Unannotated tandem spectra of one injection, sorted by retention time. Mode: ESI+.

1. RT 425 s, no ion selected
518.6 1000 | 635.1 500 | 645.2 500 | 795.6 500

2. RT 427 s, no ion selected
1174.7 1000

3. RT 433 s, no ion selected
454.0 1000 | 477.9 1000

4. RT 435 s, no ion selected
598.3 500 | 642.4 1000 | 716.0 500

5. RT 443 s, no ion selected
414.4 500 | 414.8 500 | 473.3 500 | 486.3 500 | 496.2 500 | 513.8 1000 | 517.3 500

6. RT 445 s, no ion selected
775.0 500 | 775.6 1000

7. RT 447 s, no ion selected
464.9 500 | 582.1 1000

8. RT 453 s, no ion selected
454.3 1000 | 486.8 500 | 541.9 1000

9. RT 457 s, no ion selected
498.8 1000 | 521.3 1000 | 747.7 1000 | 950.2 1000

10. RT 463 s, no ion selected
409.4 1000 | 427.5 1000 | 457.3 1000 | 494.7 1000

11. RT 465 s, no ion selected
490.8 1000

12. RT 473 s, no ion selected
454.1 500 | 455.0 500 | 481.9 500 | 485.9 1000 | 490.3 500

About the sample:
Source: Mus musculus
Mass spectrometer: ABI Sciex 4000 QTrap
Preparation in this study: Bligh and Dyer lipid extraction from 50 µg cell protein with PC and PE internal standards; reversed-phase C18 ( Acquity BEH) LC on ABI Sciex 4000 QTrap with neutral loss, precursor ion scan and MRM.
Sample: material: cultured mouse embryonic fibroblasts; method: reversed phase, PE detection; chromatography: Reversed phase; Aquity BEH C18 (150 × 1.0 mm, 1.7 μm)
Title: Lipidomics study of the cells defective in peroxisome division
